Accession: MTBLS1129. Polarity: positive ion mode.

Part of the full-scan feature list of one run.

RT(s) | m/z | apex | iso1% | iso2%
406 | 551.356 | 5.9e3 | 32 | -
406 | 516.384 | 2.9e3 | - | -
407 | 546.399 | 1.7e4 | 29 | -
407 | 349.273 | 5.8e3 | - | -
407 | 354.283 | 3.3e3 | - | -
407 | 472.359 | 4.2e3 | - | -
407 | 421.226 | 3.2e3 | - | -
408 | 490.328 | 8.1e3 | - | -
408 | 560.381 | 5.8e3 | 31 | -
408 | 384.306 | 2.7e3 | 41 | -
408 | 400.306 | 2.8e3 | - | -
408 | 508.322 | 2.7e3 | - | -
408 | 507.328 | 7.1e3 | - | -
409 | 502.372 | 1.0e4 | 28 | -
409 | 234.040 | 4.4e3 | - | -
409 | 678.471 | 4.1e3 | - | -
409 | 173.130 | 2.7e3 | - | -
409 | 458.347 | 5.4e3 | - | -
409 | 236.999 | 3.3e3 | - | -
409 | 273.914 | 2.8e3 | - | -
410 | 375.249 | 9.5e3 | - | -
410 | 419.273 | 7.9e3 | 27 | -
410 | 463.303 | 7.5e3 | - | -
410 | 360.360 | 6.7e3 | 23 | -
410 | 421.231 | 3.0e3 | - | -
410 | 419.278 | 8.0e3 | - | -
410 | 722.512 | 5.0e3 | 45 | -
410 | 430.388 | 3.8e3 | 36 | -
410 | 218.151 | 3.5e3 | - | -
410 | 427.310 | 3.8e3 | - | -
410 | 317.208 | 3.5e3 | 27 | -
410 | 238.943 | 3.1e3 | - | -
410 | 516.367 | 4.1e3 | - | -
410 | 256.954 | 2.9e3 | - | -
411 | 472.362 | 4.4e3 | - | -
411 | 752.518 | 3.1e3 | - | -
411 | 370.269 | 7.2e3 | - | -
411 | 346.268 | 5.7e3 | - | -
411 | 324.290 | 4.0e3 | - | -
411 | 371.269 | 4.0e3 | - | -
411 | 348.291 | 3.4e3 | - | -
412 | 115.962 | 8.2e3 | - | -
412 | 324.286 | 4.4e3 | 21 | -
412 | 238.940 | 3.2e3 | - | -
412 | 489.359 | 5.9e3 | - | -
412 | 590.423 | 3.7e3 | - | -
412 | 471.337 | 3.2e3 | - | -
413 | 482.326 | 1.1e4 | 25 | -
413 | 482.321 | 1.1e4 | 26 | -
413 | 454.388 | 6.0e3 | 31 | -
413 | 234.037 | 4.7e3 | - | -
413 | 126.990 | 3.0e3 | - | -
413 | 504.309 | 2.8e3 | - | -
414 | 546.355 | 4.8e3 | 33 | -
414 | 82.016 | 3.7e3 | - | -
414 | 272.936 | 3.7e3 | - | -
414 | 182.960 | 3.7e3 | - | -
414 | 383.199 | 3.5e3 | - | -
414 | 104.106 | 8.1e3 | - | -
415 | 197.915 | 3.3e3 | - | -
415 | 281.662 | 6.4e3 | - | -
415 | 218.148 | 3.2e3 | - | -
415 | 261.130 | 4.7e3 | - | -
415 | 400.376 | 4.0e3 | 29 | -
415 | 312.362 | 3.0e3 | - | -
415 | 231.904 | 2.9e3 | - | -
415 | 752.523 | 2.8e3 | - | -
415 | 399.769 | 4.7e3 | - | -
416 | 354.280 | 3.2e3 | - | -
416 | 167.986 | 3.1e3 | - | -
416 | 234.040 | 4.8e3 | - | -
416 | 282.903 | 3.4e3 | - | -
416 | 433.258 | 2.7e3 | - | -
416 | 100.512 | 3.5e3 | - | -
417 | 82.013 | 3.6e3 | - | -
417 | 124.960 | 3.3e3 | - | -
417 | 489.357 | 5.3e3 | - | -
417 | 413.267 | 5.7e3 | - | -
418 | 297.238 | 4.3e3 | - | -
418 | 478.328 | 3.8e3 | 27 | -
418 | 383.277 | 3.3e3 | - | -
418 | 91.007 | 2.7e3 | - | -
418 | 225.911 | 1.1e4 | - | -
418 | 371.174 | 4.3e3 | - | -
418 | 117.959 | 3.7e3 | - | -
418 | 238.943 | 3.0e3 | - | -
418 | 317.205 | 3.0e3 | - | -
419 | 400.303 | 3.1e3 | - | -
419 | 229.139 | 5.2e3 | - | -
419 | 627.532 | 5.7e3 | - | -
419 | 389.225 | 2.7e3 | 30 | -
420 | 217.104 | 6.8e3 | - | -
420 | 329.158 | 2.7e3 | - | -
420 | 441.187 | 1.4e4 | 18 | 12
420 | 425.426 | 5.6e3 | - | -
420 | 403.229 | 3.2e3 | 31 | -
420 | 705.584 | 2.9e3 | - | -
421 | 198.939 | 1.5e4 | - | -
421 | 101.948 | 1.2e4 | - | -
421 | 318.874 | 1.0e4 | - | -
421 | 231.906 | 9.4e3 | - | -
421 | 310.309 | 8.6e3 | - | -
421 | 255.945 | 6.2e3 | - | -
421 | 100.110 | 5.6e3 | - | -
421 | 77.036 | 3.5e3 | - | -
421 | 216.948 | 2.7e3 | - | -
421 | 448.291 | 5.4e3 | - | -
421 | 566.278 | 3.5e3 | 37 | -
421 | 560.409 | 3.0e3 | - | -
421 | 464.313 | 1.9e4 | 24 | 6
421 | 477.227 | 6.7e3 | - | -
422 | 341.304 | 2.0e4 | 24 | -
422 | 260.638 | 1.5e4 | - | -
422 | 520.272 | 9.7e3 | 22 | -
422 | 482.547 | 5.7e3 | - | -
422 | 269.643 | 3.9e3 | - | -
422 | 582.368 | 3.1e3 | - | -
422 | 238.943 | 2.9e3 | - | -
422 | 461.270 | 2.7e3 | - | -
422 | 522.321 | 2.9e3 | 50 | -
422 | 604.435 | 2.7e3 | 52 | -
422 | 782.564 | 3.8e3 | - | -
422 | 471.332 | 3.1e3 | - | -
422 | 592.350 | 2.8e3 | - | -
423 | 290.669 | 9.4e3 | 26 | -
423 | 323.642 | 4.1e3 | - | -
423 | 487.278 | 3.2e3 | - | -
423 | 608.324 | 1.3e4 | 31 | 9
423 | 506.360 | 5.0e3 | 32 | -
423 | 428.335 | 5.0e3 | - | -
423 | 229.142 | 4.9e3 | - | -
423 | 323.637 | 4.7e3 | 21 | -
423 | 562.329 | 3.7e3 | 34 | -
423 | 603.539 | 4.2e3 | - | -
423 | 782.567 | 3.8e3 | - | -
423 | 562.322 | 3.3e3 | - | -
424 | 735.415 | 4.5e3 | - | -
424 | 383.279 | 3.3e3 | - | -
424 | 82.013 | 3.2e3 | - | -
425 | 133.062 | 5.2e3 | - | -
425 | 229.139 | 4.9e3 | - | -
425 | 705.590 | 3.4e3 | 40 | -
425 | 428.330 | 5.2e3 | - | -
425 | 400.305 | 2.8e3 | - | -
426 | 724.532 | 4.4e3 | 56 | -
426 | 273.917 | 3.0e3 | - | -
426 | 429.331 | 2.7e3 | - | -
426 | 197.913 | 3.0e3 | - | -
426 | 282.903 | 2.9e3 | - | -
427 | 69.993 | 3.9e3 | - | -
427 | 280.263 | 3.1e3 | 25 | -
427 | 385.298 | 2.8e3 | - | -
427 | 508.338 | 8.5e3 | 24 | -
427 | 489.362 | 5.7e3 | - | -
427 | 341.266 | 4.3e3 | - | -
427 | 441.298 | 2.8e3 | - | -
428 | 186.979 | 3.7e3 | - | -
428 | 317.209 | 2.8e3 | 23 | -
428 | 266.932 | 2.7e3 | - | -
428 | 297.236 | 4.4e3 | 22 | -
428 | 218.151 | 3.3e3 | - | -
428 | 218.148 | 3.1e3 | - | -
428 | 229.139 | 6.4e3 | - | -
428 | 255.945 | 4.1e3 | - | -
429 | 383.276 | 3.2e3 | - | -
429 | 238.943 | 2.9e3 | - | -
429 | 550.386 | 1.3e4 | 29 | -
429 | 790.418 | 2.9e3 | 45 | 73
429 | 261.130 | 6.3e3 | - | -
429 | 706.521 | 5.0e3 | 43 | -
430 | 746.397 | 3.7e3 | 37 | 64
430 | 748.406 | 3.1e3 | - | -
430 | 507.272 | 1.4e4 | - | -
430 | 530.346 | 3.9e3 | - | -
430 | 359.238 | 3.0e3 | - | -
431 | 523.246 | 4.1e3 | - | -
431 | 577.521 | 3.4e3 | - | -
432 | 704.372 | 3.7e3 | 39 | -
432 | 341.179 | 1.9e4 | - | -
432 | 359.149 | 6.0e3 | - | -
432 | 702.374 | 5.7e3 | - | -
432 | 388.392 | 5.7e3 | 28 | -
432 | 285.221 | 5.4e3 | - | -
432 | 325.202 | 4.0e3 | - | -
433 | 300.290 | 4.3e3 | - | -
433 | 705.594 | 4.1e3 | - | -
433 | 504.278 | 1.6e4 | 21 | -
433 | 751.395 | 8.9e3 | - | -
433 | 461.232 | 8.5e3 | 26 | -
433 | 658.349 | 6.2e3 | 32 | 72
433 | 215.089 | 4.2e3 | - | -
433 | 484.248 | 3.7e3 | - | -
433 | 312.324 | 3.3e3 | - | -
433 | 91.007 | 2.9e3 | - | -
433 | 294.314 | 9.3e3 | 22 | -
433 | 234.040 | 6.1e3 | - | -
433 | 522.250 | 5.1e3 | - | -
433 | 445.271 | 4.3e3 | 25 | -
433 | 550.283 | 3.6e3 | 56 | -
433 | 534.301 | 3.1e3 | 39 | -
434 | 510.292 | 9.9e3 | 27 | -
434 | 783.574 | 3.2e3 | 64 | -
434 | 783.565 | 3.1e3 | - | -
434 | 572.287 | 3.0e3 | - | -
434 | 280.098 | 2.7e3 | - | -
434 | 508.375 | 1.2e4 | - | -
435 | 282.631 | 7.7e3 | - | -
435 | 614.321 | 5.6e3 | 36 | 77
435 | 510.391 | 7.0e3 | 28 | -
435 | 428.334 | 6.0e3 | - | -
435 | 733.400 | 2.8e3 | 58 | -
435 | 400.299 | 2.8e3 | - | -
435 | 167.986 | 3.6e3 | - | -
436 | 570.289 | 6.1e3 | 25 | -
436 | 548.294 | 1.6e4 | - | -
436 | 341.304 | 9.9e3 | - | -
436 | 261.130 | 5.7e3 | - | -
436 | 374.303 | 3.0e3 | - | -
436 | 564.263 | 6.3e3 | 30 | -
436 | 516.391 | 3.4e3 | - | -
437 | 261.127 | 5.6e3 | - | -
437 | 317.181 | 6.4e3 | 22 | -
437 | 335.152 | 3.5e3 | - | -
437 | 509.302 | 3.3e3 | - | -
438 | 427.310 | 4.3e3 | - | -
438 | 751.412 | 7.0e3 | - | -
438 | 340.393 | 5.0e3 | - | -
438 | 471.333 | 3.1e3 | - | -
439 | 709.491 | 3.8e3 | - | -
439 | 492.344 | 6.9e3 | - | -
439 | 284.910 | 3.1e3 | - | -
439 | 273.149 | 2.8e3 | - | -
439 | 509.306 | 3.1e3 | - | -
439 | 377.268 | 3.1e3 | - | -
440 | 145.953 | 3.2e3 | - | -
440 | 218.148 | 2.9e3 | - | -
441 | 317.205 | 2.9e3 | - | -
441 | 143.958 | 7.2e3 | - | -
441 | 450.291 | 5.4e3 | - | -
441 | 182.961 | 4.5e3 | - | -
442 | 348.283 | 3.0e3 | - | -
442 | 326.306 | 6.6e3 | 21 | -
442 | 311.255 | 4.1e3 | 24 | -
443 | 201.974 | 3.9e3 | - | -
443 | 704.576 | 3.3e3 | - | -
444 | 400.302 | 3.2e3 | - | -
444 | 217.104 | 9.6e3 | - | -
444 | 472.361 | 5.5e3 | - | -
444 | 751.393 | 9.7e3 | 40 | 18
444 | 186.980 | 4.1e3 | - | -
444 | 355.283 | 3.8e3 | - | -
444 | 383.202 | 3.7e3 | - | -
444 | 461.284 | 3.0e3 | - | -
444 | 184.984 | 9.7e3 | - | -
444 | 261.127 | 7.1e3 | - | -
445 | 552.329 | 3.5e3 | 52 | -
445 | 788.610 | 2.9e3 | - | -
445 | 230.138 | 2.8e3 | - | -
445 | 337.102 | 6.0e3 | - | -
445 | 138.101 | 3.7e3 | - | -
446 | 733.398 | 2.8e3 | 64 | -
447 | 441.203 | 2.7e3 | - | -
447 | 383.166 | 7.5e3 | 22 | -
447 | 435.182 | 7.5e3 | 28 | -
447 | 293.225 | 7.1e3 | 28 | -
447 | 808.588 | 7.0e3 | - | -
447 | 400.306 | 3.7e3 | 28 | -
447 | 452.168 | 3.4e3 | - | -
447 | 384.306 | 3.2e3 | - | -
447 | 189.112 | 3.0e3 | - | -
448 | 351.216 | 1.4e4 | 36 | 16
448 | 515.353 | 3.0e3 | - | -
448 | 628.536 | 4.3e3 | - | -
448 | 453.159 | 3.9e3 | - | -
448 | 784.577 | 3.5e3 | 36 | -
449 | 229.142 | 5.9e3 | - | -
449 | 305.246 | 4.0e3 | - | -
449 | 310.310 | 3.3e3 | - | -
449 | 234.037 | 7.2e3 | - | -
449 | 163.096 | 3.3e3 | - | -
449 | 142.982 | 5.8e3 | - | -
449 | 149.081 | 5.4e3 | - | -
449 | 679.416 | 5.4e3 | 43 | -
449 | 354.289 | 4.7e3 | - | -
449 | 752.532 | 4.1e3 | - | -
449 | 695.391 | 2.7e3 | 39 | -
450 | 428.333 | 6.6e3 | 29 | -
450 | 332.333 | 1.7e4 | - | -
450 | 256.263 | 1.1e4 | - | -
450 | 241.883 | 8.9e3 | - | -
450 | 151.032 | 7.8e3 | - | -
450 | 280.095 | 6.0e3 | - | -
450 | 515.128 | 4.8e3 | - | -
450 | 77.036 | 4.6e3 | - | -
450 | 159.027 | 2.9e3 | - | -
451 | 236.070 | 2.9e3 | - | -
451 | 508.302 | 3.1e3 | - | -
451 | 309.239 | 3.0e3 | - | -
451 | 378.297 | 8.0e3 | - | -
451 | 359.238 | 4.2e3 | - | -
451 | 399.769 | 3.3e3 | - | -
451 | 451.103 | 3.1e3 | 33 | -
452 | 311.151 | 9.7e3 | - | -
452 | 255.232 | 4.4e3 | - | -
452 | 313.150 | 3.8e3 | - | -
452 | 788.606 | 3.7e3 | - | -
452 | 293.178 | 3.5e3 | - | -
452 | 370.274 | 2.9e3 | - | -
452 | 352.177 | 1.0e4 | 22 | 39
452 | 219.210 | 9.3e3 | 20 | -
452 | 229.142 | 5.9e3 | - | -
452 | 238.222 | 4.9e3 | - | -
452 | 334.204 | 4.4e3 | - | -
452 | 318.225 | 3.8e3 | 32 | -
452 | 310.310 | 3.6e3 | - | -
452 | 460.269 | 3.6e3 | - | -
453 | 735.670 | 1.2e4 | - | -
453 | 368.198 | 1.1e4 | 44 | -
453 | 796.541 | 4.8e3 | - | -
453 | 220.020 | 2.7e3 | - | -
453 | 755.493 | 2.7e3 | - | -
453 | 377.185 | 7.9e3 | 48 | -
453 | 159.076 | 6.6e3 | - | -
453 | 804.398 | 5.4e3 | 58 | -
453 | 753.363 | 4.1e3 | - | -
453 | 378.185 | 3.9e3 | - | -
453 | 325.142 | 3.2e3 | - | -
454 | 455.181 | 9.9e3 | - | -
454 | 721.190 | 9.1e3 | - | -
454 | 325.137 | 3.2e3 | - | -
454 | 529.253 | 2.8e3 | - | -
454 | 721.058 | 1.4e4 | - | -
454 | 411.181 | 8.8e3 | 27 | -
454 | 633.518 | 6.4e3 | 43 | -
454 | 484.471 | 3.8e3 | 36 | -
454 | 428.168 | 3.1e3 | - | -
454 | 575.501 | 2.7e3 | - | -
455 | 207.139 | 1.5e4 | 15 | -
455 | 115.053 | 9.1e3 | - | -
455 | 128.061 | 8.1e3 | - | -
455 | 739.382 | 8.1e3 | - | -
455 | 135.116 | 7.5e3 | - | -
455 | 813.683 | 7.2e3 | 42 | 21
455 | 249.185 | 7.0e3 | - | -
455 | 131.085 | 6.9e3 | - | -
455 | 121.100 | 5.8e3 | - | -
455 | 358.163 | 5.5e3 | - | -
455 | 752.552 | 5.0e3 | - | -
455 | 175.147 | 4.7e3 | - | -
455 | 218.154 | 4.4e3 | - | -
455 | 151.149 | 4.3e3 | - | -
455 | 740.482 | 4.1e3 | - | -
455 | 163.148 | 3.9e3 | - | -
455 | 119.084 | 3.8e3 | - | -
455 | 414.271 | 3.2e3 | - | -
455 | 717.892 | 3.1e3 | - | -
455 | 181.122 | 3.1e3 | - | -
455 | 787.406 | 2.9e3 | - | -
455 | 724.512 | 2.8e3 | - | -
455 | 675.432 | 1.9e4 | 39 | -
455 | 687.386 | 1.9e4 | 43 | 42
455 | 727.572 | 1.9e4 | - | -
455 | 703.573 | 1.7e4 | 42 | -
455 | 207.136 | 1.7e4 | 14 | -
455 | 417.200 | 1.3e4 | - | -
455 | 705.588 | 1.3e4 | 36 | 9
455 | 605.549 | 1.3e4 | 37 | -
455 | 758.567 | 1.2e4 | - | -
455 | 627.535 | 1.2e4 | 40 | -
455 | 217.158 | 1.0e4 | - | -
455 | 365.170 | 1.0e4 | - | -
455 | 603.534 | 1.0e4 | 37 | -
455 | 245.224 | 9.6e3 | - | -
455 | 203.177 | 9.1e3 | - | -
455 | 223.167 | 8.6e3 | - | -
455 | 739.394 | 8.1e3 | - | -
455 | 766.574 | 7.2e3 | 37 | 50
455 | 177.163 | 7.0e3 | - | -
455 | 806.567 | 6.3e3 | - | -
455 | 755.371 | 6.2e3 | 38 | 102
455 | 171.116 | 6.2e3 | - | -
455 | 209.153 | 5.9e3 | - | -
455 | 832.586 | 5.9e3 | - | -
455 | 91.054 | 5.6e3 | - | -
455 | 191.179 | 5.3e3 | - | -
455 | 790.559 | 5.0e3 | 29 | -
455 | 193.121 | 5.0e3 | - | -
455 | 105.069 | 4.9e3 | - | -
455 | 189.126 | 4.9e3 | - | -
455 | 346.269 | 4.8e3 | - | -
455 | 149.091 | 4.5e3 | - | -
455 | 145.100 | 4.5e3 | - | -
455 | 129.068 | 4.0e3 | - | -
455 | 754.538 | 3.9e3 | - | -
455 | 629.546 | 3.9e3 | 39 | -
455 | 117.067 | 3.6e3 | - | -
455 | 609.487 | 3.5e3 | - | -
455 | 157.099 | 3.5e3 | - | -
455 | 184.073 | 3.3e3 | - | -
455 | 653.440 | 3.3e3 | - | -
